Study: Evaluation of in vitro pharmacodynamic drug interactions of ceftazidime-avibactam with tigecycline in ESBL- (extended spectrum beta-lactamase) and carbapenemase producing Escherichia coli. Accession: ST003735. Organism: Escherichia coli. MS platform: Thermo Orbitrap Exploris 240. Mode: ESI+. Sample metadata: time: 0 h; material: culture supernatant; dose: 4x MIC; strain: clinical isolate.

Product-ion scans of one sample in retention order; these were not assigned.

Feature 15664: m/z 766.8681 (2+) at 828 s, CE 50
159.077/24%;
171.076/22%;
228.406/100%;
356.982/17%;
1090.517/59%

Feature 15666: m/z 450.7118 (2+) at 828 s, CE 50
120.275/6%;
127.087/9%;
187.074/7%;
187.106/9%;
228.417/100%;
354.684/7%;
462.503/6%;
534.245/6%

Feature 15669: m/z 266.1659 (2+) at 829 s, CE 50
70.065/18%;
84.081/100%;
110.071/44%;
129.102/6%;
174.115/5%;
228.401/24%;
228.433/24%;
249.135/11%;
290.145/11%;
403.233/8%

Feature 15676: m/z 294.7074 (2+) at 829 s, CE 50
72.081/100%;
84.044/6%;
84.081/67%;
86.096/48%;
129.102/59%;
130.086/8%;
147.113/6%;
185.165/8%;
230.151/6%;
376.257/7%

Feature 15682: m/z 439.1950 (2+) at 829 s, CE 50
113.071/25%;
124.039/97%;
129.103/45%;
137.370/16%;
179.955/17%;
228.424/100%;
312.929/16%;
560.280/24%;
673.326/42%

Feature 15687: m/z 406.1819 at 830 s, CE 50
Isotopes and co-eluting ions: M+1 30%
70.065/67%;
83.912/39%;
84.081/100%;
86.096/41%;
90.961/34%;
110.072/36%;
359.125/37%;
390.367/40%;
395.470/32%;
397.993/32%

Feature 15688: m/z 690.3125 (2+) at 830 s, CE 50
171.076/19%;
187.107/22%;
228.418/100%;
267.647/15%;
302.205/14%;
454.232/23%;
798.335/21%

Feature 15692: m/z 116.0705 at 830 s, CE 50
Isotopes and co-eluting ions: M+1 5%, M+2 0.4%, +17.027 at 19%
70.065/100%;
116.071/20%

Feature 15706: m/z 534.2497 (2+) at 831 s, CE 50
189.086/12%;
228.417/100%;
275.153/10%;
300.543/12%;
481.252/11%;
574.564/10%;
873.572/11%

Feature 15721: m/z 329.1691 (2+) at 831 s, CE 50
70.065/40%;
84.044/100%;
84.081/32%;
97.810/14%;
103.375/17%;
129.103/42%;
159.858/14%;
170.926/18%;
228.413/49%;
417.257/17%

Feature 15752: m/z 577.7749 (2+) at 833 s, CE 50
127.087/25%;
129.103/29%;
143.082/36%;
165.033/21%;
171.077/71%;
228.399/38%;
228.430/100%;
388.218/34%;
513.750/27%;
929.434/39%

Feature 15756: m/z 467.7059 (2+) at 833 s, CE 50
124.039/100%;
163.816/21%;
171.625/16%;
187.207/18%;
227.679/18%;
228.396/38%;
228.428/95%;
318.996/21%;
730.352/54%

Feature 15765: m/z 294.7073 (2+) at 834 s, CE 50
72.081/100%;
84.081/94%;
86.096/44%;
125.977/7%;
129.102/55%;
142.334/8%;
185.165/9%;
228.411/24%;
228.438/9%;
230.149/9%

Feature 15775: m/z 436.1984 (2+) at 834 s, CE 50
105.966/5%;
125.915/5%;
172.131/4%;
187.108/9%;
228.418/100%;
282.387/4%

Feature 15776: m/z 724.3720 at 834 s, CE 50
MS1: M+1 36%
112.087/30%;
127.087/30%;
169.109/51%;
244.130/22%;
304.059/19%;
347.013/21%;
511.252/38%;
682.823/18%;
707.349/46%;
724.378/100%

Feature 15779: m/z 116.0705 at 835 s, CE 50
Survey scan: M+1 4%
70.065/100%;
116.071/20%

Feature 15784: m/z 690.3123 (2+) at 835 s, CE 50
143.082/43%;
171.076/37%;
187.107/100%;
228.417/88%;
357.176/40%;
448.200/36%;
454.228/51%;
628.262/44%;
756.335/32%;
798.345/56%

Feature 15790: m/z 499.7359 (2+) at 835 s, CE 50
109.391/16%;
163.297/15%;
228.417/100%;
355.514/16%;
473.245/19%;
583.121/14%

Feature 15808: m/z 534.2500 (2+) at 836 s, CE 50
228.397/26%;
228.427/100%;
238.926/18%;
437.222/16%;
444.497/19%;
453.254/20%;
481.256/17%;
619.865/17%;
638.727/17%;
702.491/18%

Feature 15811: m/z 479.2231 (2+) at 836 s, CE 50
113.740/23%;
165.094/18%;
228.417/100%;
312.932/20%;
584.363/21%

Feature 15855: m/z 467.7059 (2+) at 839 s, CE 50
124.039/56%;
131.432/16%;
159.824/18%;
191.398/17%;
228.417/100%;
269.507/17%;
431.964/18%;
595.434/16%;
730.347/32%;
827.797/17%

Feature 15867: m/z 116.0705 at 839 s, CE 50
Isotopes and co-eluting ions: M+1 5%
70.065/100%;
116.071/22%

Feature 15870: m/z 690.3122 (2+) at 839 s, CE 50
143.082/43%;
171.077/52%;
187.108/100%;
228.405/82%;
228.436/25%;
357.178/40%;
454.230/47%;
600.280/24%;
628.271/47%;
798.342/50%

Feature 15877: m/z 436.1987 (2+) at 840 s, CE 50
92.429/5%;
137.208/6%;
228.409/100%;
228.440/16%

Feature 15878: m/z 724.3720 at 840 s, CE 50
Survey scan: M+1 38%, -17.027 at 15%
112.087/23%;
136.174/16%;
155.082/26%;
169.109/34%;
244.130/21%;
414.194/16%;
511.250/17%;
618.788/15%;
707.345/39%;
724.369/100%

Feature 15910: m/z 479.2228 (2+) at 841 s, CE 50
133.071/26%;
228.404/100%;
228.435/53%;
589.904/27%

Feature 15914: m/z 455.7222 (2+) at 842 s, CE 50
228.413/100%;
236.301/51%;
358.462/46%;
745.423/53%

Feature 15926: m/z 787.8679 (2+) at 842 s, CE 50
153.302/29%;
228.403/58%;
228.432/63%;
674.847/36%;
787.874/100%;
797.432/29%

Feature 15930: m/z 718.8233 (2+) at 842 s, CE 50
228.425/100%;
288.846/17%;
414.195/17%;
416.292/15%;
445.457/17%;
530.267/15%;
804.710/18%;
1157.041/18%;
1189.646/16%

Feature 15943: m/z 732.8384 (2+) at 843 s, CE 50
162.929/10%;
228.417/100%;
293.162/11%;
754.289/11%;
1086.523/18%;
1442.536/12%

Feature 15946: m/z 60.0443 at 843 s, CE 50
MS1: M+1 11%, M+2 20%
42.034/18%;
43.018/31%;
44.924/2%;
55.816/2%;
58.235/2%;
60.044/100%

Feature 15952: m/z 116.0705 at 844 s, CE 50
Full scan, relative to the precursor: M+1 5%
70.065/100%;
116.071/21%

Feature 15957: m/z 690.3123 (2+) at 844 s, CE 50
143.082/49%;
171.076/59%;
187.108/91%;
228.410/100%;
357.182/36%;
454.230/88%;
624.302/38%;
628.278/38%;
798.342/58%;
1193.514/48%

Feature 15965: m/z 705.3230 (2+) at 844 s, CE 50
228.417/100%;
247.530/9%;
303.972/8%;
393.648/8%

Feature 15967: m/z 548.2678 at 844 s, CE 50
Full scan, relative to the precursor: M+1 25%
70.065/79%;
74.061/43%;
84.081/100%;
95.082/35%;
115.862/33%;
129.102/43%;
158.020/38%;
178.897/35%;
467.251/49%

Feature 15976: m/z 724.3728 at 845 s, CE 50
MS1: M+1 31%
86.060/12%;
112.087/24%;
127.087/17%;
169.109/31%;
244.129/13%;
511.256/26%;
584.963/10%;
707.351/27%;
724.373/100%

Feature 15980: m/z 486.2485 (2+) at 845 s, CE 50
102.873/12%;
129.103/33%;
145.060/17%;
173.056/19%;
228.418/100%;
288.977/13%;
345.496/12%;
364.707/17%

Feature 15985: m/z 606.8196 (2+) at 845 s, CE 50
129.103/40%;
129.447/32%;
143.082/57%;
171.077/75%;
228.400/100%;
228.442/54%;
228.459/59%;
395.630/32%;
576.081/36%;
797.432/62%

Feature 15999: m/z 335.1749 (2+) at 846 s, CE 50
86.060/30%;
94.901/15%;
115.087/19%;
116.071/20%;
189.088/22%;
201.839/14%;
228.405/100%;
228.437/46%;
335.177/17%;
369.819/14%

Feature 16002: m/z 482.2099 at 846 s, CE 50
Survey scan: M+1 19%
84.081/100%;
86.097/16%;
129.103/13%;
170.045/5%

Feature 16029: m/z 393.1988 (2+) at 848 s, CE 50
84.081/79%;
86.060/42%;
129.102/25%;
130.086/25%;
153.067/15%;
195.076/14%;
228.425/100%;
398.177/15%;
568.246/14%;
611.295/13%

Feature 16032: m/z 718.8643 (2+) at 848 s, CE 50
171.077/22%;
187.108/19%;
228.412/81%;
244.132/15%;
357.171/11%;
476.056/13%;
625.293/17%;
718.863/100%;
800.798/11%;
1095.404/11%

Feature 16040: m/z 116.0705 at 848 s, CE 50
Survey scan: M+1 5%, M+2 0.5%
70.065/100%;
116.071/21%

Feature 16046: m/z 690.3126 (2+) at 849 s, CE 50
187.108/30%;
228.424/100%;
248.735/16%;
454.234/19%;
458.065/18%

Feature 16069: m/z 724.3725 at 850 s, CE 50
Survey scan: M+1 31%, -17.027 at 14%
112.087/25%;
127.087/24%;
136.122/16%;
169.110/23%;
219.117/17%;
511.259/24%;
654.073/17%;
707.349/28%;
724.372/100%

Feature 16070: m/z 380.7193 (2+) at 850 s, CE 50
84.081/100%;
86.096/10%;
99.687/10%;
109.516/9%;
129.102/12%;
228.405/97%;
228.437/47%;
293.717/9%;
612.042/9%;
632.337/18%

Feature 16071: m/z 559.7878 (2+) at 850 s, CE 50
118.356/19%;
120.081/28%;
129.102/21%;
170.599/18%;
175.313/19%;
228.408/100%;
325.022/22%;
371.500/18%;
551.778/20%;
559.788/51%

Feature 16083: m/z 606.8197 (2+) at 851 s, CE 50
129.102/19%;
143.082/28%;
171.077/21%;
228.425/100%;
274.013/12%;
297.354/15%;
388.221/16%;
597.512/13%;
606.818/23%;
797.424/22%

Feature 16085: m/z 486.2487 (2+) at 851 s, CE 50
129.103/20%;
148.798/10%;
173.055/13%;
205.043/11%;
228.417/100%;
313.651/11%;
331.020/11%;
374.515/10%;
446.236/24%;
631.354/13%

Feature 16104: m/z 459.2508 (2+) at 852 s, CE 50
125.543/13%;
129.103/69%;
191.471/16%;
228.428/100%;
566.608/19%;
738.976/17%;
740.819/14%;
781.592/14%

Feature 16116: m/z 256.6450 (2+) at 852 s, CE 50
70.065/17%;
84.081/100%;
86.096/10%;
98.096/29%;
110.071/94%;
129.102/15%;
130.086/15%;
178.134/14%;
223.148/12%;
228.417/54%

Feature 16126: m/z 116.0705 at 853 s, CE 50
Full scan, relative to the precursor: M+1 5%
70.065/100%;
116.071/21%

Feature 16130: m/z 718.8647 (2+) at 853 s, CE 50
171.076/18%;
187.109/24%;
228.412/27%;
357.180/10%;
625.302/25%;
633.812/9%;
718.866/100%;
1035.530/13%;
1036.554/9%;
1063.525/12%

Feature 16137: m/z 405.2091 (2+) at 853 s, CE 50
117.421/12%;
126.734/13%;
140.222/11%;
175.120/26%;
228.397/44%;
228.429/100%;
351.856/11%;
405.209/31%;
521.493/13%;
648.288/11%

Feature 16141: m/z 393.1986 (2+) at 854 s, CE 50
84.081/100%;
86.060/39%;
93.140/29%;
158.018/30%;
167.224/30%;
228.367/39%;
228.427/87%;
228.448/55%;
272.444/31%;
344.281/32%

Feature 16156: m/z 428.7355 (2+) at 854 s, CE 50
127.724/9%;
129.103/19%;
228.395/24%;
228.427/100%;
229.565/10%;
260.084/10%;
331.208/13%;
364.706/18%;
446.232/14%;
663.411/9%

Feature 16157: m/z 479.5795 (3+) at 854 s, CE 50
193.948/25%;
228.400/100%;
228.433/100%;
555.854/18%;
735.032/25%

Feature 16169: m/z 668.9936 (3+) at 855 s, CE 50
187.108/8%;
195.078/5%;
228.412/100%;
269.419/5%;
302.023/5%;
313.465/5%;
602.312/6%;
647.668/29%;
647.999/29%;
648.332/6%

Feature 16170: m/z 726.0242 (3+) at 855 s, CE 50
155.083/29%;
171.076/55%;
228.398/44%;
228.428/100%;
429.500/28%;
449.185/24%;
664.736/29%;
865.448/39%;
865.940/33%;
922.490/25%

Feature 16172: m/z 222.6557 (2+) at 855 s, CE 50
60.055/29%;
70.065/100%;
82.065/24%;
89.097/21%;
150.092/16%;
162.091/17%;
196.097/17%;
206.082/18%;
228.400/45%;
228.432/60%

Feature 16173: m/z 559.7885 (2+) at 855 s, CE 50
130.050/52%;
130.754/48%;
131.388/50%;
183.309/44%;
228.421/72%;
559.791/100%

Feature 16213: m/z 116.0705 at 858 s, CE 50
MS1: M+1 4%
70.065/100%;
116.071/22%

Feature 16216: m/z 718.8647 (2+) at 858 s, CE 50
171.076/22%;
187.108/26%;
228.410/26%;
357.177/13%;
625.302/14%;
683.349/11%;
718.865/100%;
1035.515/5%;
1063.511/7%;
1249.591/10%

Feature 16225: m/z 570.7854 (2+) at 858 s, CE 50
127.086/16%;
129.102/85%;
138.952/15%;
228.398/47%;
228.430/100%;
350.878/15%;
371.349/18%;
769.385/24%;
850.430/15%

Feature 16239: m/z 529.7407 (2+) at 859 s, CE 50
129.103/18%;
143.081/10%;
176.219/8%;
228.424/100%;
465.704/8%

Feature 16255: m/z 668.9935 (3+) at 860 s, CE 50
171.076/18%;
187.108/43%;
228.429/22%;
601.979/21%;
602.309/25%;
647.658/100%;
647.997/82%;
648.332/40%;
869.416/19%;
869.925/17%

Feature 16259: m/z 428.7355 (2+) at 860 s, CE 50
121.369/33%;
129.102/75%;
175.120/29%;
228.399/33%;
228.424/100%;
237.074/25%;
376.213/33%;
446.233/34%;
631.346/44%;
780.196/32%

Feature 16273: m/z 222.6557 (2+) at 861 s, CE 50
60.056/32%;
70.065/100%;
82.347/10%;
118.043/9%;
150.023/9%;
175.119/15%;
228.395/16%;
228.425/67%;
310.907/8%;
351.037/9%

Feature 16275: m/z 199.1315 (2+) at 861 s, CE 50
56.050/6%;
70.029/70%;
72.081/7%;
84.044/42%;
84.081/100%;
86.096/11%;
110.071/50%;
116.034/91%;
156.076/35%;
228.417/57%

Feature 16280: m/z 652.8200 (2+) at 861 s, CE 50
152.082/28%;
228.405/88%;
228.435/56%;
652.825/100%;
870.322/31%

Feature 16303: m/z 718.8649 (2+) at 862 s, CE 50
171.077/19%;
187.108/23%;
228.426/35%;
357.180/13%;
625.300/16%;
683.349/11%;
718.864/100%;
926.358/9%;
1035.549/10%;
1063.538/13%

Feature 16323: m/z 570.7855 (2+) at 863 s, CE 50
122.071/17%;
127.086/35%;
129.102/100%;
172.649/16%;
173.056/21%;
228.417/80%;
244.167/16%;
597.335/22%;
769.387/38%;
1014.928/15%

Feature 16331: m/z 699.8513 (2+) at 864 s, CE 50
147.114/9%;
171.077/15%;
228.395/18%;
228.425/100%;
388.221/11%;
431.436/7%;
482.450/8%;
625.280/8%;
709.681/7%;
983.497/25%

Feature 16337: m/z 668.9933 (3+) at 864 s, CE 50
152.082/16%;
171.077/24%;
187.108/35%;
228.429/43%;
647.661/91%;
647.995/100%;
648.331/47%;
668.991/16%;
770.396/19%;
869.928/22%

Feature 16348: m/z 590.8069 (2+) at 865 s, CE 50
127.087/25%;
129.102/24%;
171.077/27%;
228.423/100%;
380.335/24%;
520.124/23%;
590.809/53%;
684.347/33%;
712.343/37%;
754.707/23%

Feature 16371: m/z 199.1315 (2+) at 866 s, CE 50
56.050/7%;
70.029/13%;
84.044/7%;
84.081/100%;
86.096/7%;
110.071/49%;
116.034/18%;
156.077/44%;
228.415/4%;
269.161/4%

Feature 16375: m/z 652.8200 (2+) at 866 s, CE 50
141.066/17%;
143.082/17%;
159.076/18%;
169.109/18%;
228.402/87%;
228.434/72%;
588.789/15%;
652.824/100%;
758.380/17%;
842.295/15%

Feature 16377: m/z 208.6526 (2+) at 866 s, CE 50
70.065/100%;
84.081/89%;
86.097/16%;
112.087/16%;
129.102/9%;
157.108/11%;
183.148/8%;
228.397/16%;
228.429/35%;
242.196/7%

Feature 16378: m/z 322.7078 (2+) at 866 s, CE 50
70.065/10%;
72.081/10%;
84.081/100%;
86.096/17%;
95.690/5%;
129.103/11%;
175.120/8%;
271.177/5%;
315.000/5%;
516.316/14%

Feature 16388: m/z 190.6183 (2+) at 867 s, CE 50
56.049/7%;
83.060/2%;
84.081/100%;
86.096/9%;
95.060/4%;
110.071/46%;
156.077/41%;
166.061/2%;
228.424/3%;
269.160/2%

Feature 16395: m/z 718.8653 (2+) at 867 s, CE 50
171.725/6%;
187.108/7%;
228.411/100%;
718.867/31%

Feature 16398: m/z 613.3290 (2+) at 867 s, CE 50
129.102/16%;
150.066/14%;
167.093/22%;
195.087/28%;
228.399/61%;
228.431/100%;
239.113/64%;
342.063/10%;
352.200/21%;
373.223/10%

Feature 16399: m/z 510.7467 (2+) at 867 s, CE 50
112.088/22%;
129.475/22%;
176.127/22%;
228.345/27%;
228.407/100%;
228.455/45%;
285.716/23%;
287.426/21%;
684.649/25%;
813.460/22%

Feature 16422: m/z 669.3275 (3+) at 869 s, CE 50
171.076/8%;
187.107/10%;
228.423/100%;
602.316/6%;
641.988/8%;
647.661/32%;
647.999/45%;
648.329/12%;
669.328/7%;
719.375/6%

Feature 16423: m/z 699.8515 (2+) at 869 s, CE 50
147.113/30%;
171.077/82%;
228.401/44%;
228.432/100%;
388.219/27%;
458.484/26%;
475.677/30%;
606.809/24%;
699.846/40%;
983.486/81%

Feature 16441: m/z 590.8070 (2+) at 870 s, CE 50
127.087/78%;
129.102/53%;
147.113/46%;
228.427/84%;
244.167/67%;
590.809/100%;
712.340/90%;
852.434/92%;
909.463/47%;
937.446/48%

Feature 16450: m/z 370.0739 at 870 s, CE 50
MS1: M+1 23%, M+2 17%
84.044/100%;
87.964/19%;
179.112/20%;
231.043/45%;
233.059/36%

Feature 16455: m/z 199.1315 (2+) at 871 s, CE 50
56.049/6%;
67.054/5%;
70.029/4%;
84.081/100%;
86.096/10%;
110.071/52%;
116.034/5%;
156.077/45%;
228.403/4%;
269.160/4%

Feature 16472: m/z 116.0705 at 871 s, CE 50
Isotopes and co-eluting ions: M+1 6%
70.065/100%;
116.071/21%

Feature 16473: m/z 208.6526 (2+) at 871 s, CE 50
60.056/8%;
70.065/100%;
84.081/100%;
86.096/17%;
112.087/21%;
129.102/12%;
130.086/13%;
157.108/14%;
228.424/9%;
242.198/11%

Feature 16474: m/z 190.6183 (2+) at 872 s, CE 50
56.049/7%;
67.054/2%;
84.081/100%;
85.084/2%;
86.096/7%;
95.060/5%;
110.071/49%;
156.077/37%;
228.424/6%;
269.161/3%

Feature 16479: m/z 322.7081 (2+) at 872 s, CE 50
70.065/12%;
72.081/9%;
84.081/100%;
86.096/20%;
129.102/6%;
175.120/7%;
201.125/7%;
228.413/5%;
387.271/5%;
516.312/8%

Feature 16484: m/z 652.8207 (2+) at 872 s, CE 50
138.169/27%;
199.309/26%;
228.432/100%;
364.533/32%;
570.357/26%

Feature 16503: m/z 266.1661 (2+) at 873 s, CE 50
60.056/9%;
70.065/43%;
84.081/85%;
86.096/6%;
110.071/22%;
112.087/12%;
129.102/12%;
157.108/8%;
174.134/7%;
228.418/100%

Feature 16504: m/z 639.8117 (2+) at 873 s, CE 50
148.094/12%;
155.081/14%;
228.358/22%;
228.416/100%;
228.465/20%;
365.311/12%;
582.299/16%;
639.811/35%;
797.675/14%;
949.247/14%

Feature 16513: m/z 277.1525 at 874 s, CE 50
56.049/4%;
84.044/1%;
84.081/100%;
85.084/66%;
101.107/2%;
129.102/5%;
130.106/4%;
147.113/2%;
148.116/1%;
260.132/4%

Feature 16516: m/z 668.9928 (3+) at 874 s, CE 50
163.748/25%;
187.107/37%;
213.949/25%;
228.404/30%;
228.427/42%;
537.614/24%;
647.661/73%;
647.997/100%;
718.862/25%;
992.683/26%

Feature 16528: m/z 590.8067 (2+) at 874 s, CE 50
127.087/49%;
155.082/39%;
228.407/84%;
244.163/44%;
313.219/39%;
570.074/38%;
572.392/38%;
590.810/100%;
852.432/40%;
1028.134/39%

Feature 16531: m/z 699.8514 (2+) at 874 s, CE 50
228.406/100%;
228.438/31%;
236.841/6%;
304.161/10%;
308.109/7%

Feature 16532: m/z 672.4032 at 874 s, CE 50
98.953/34%;
157.848/28%;
173.897/33%;
182.244/34%;
228.430/100%
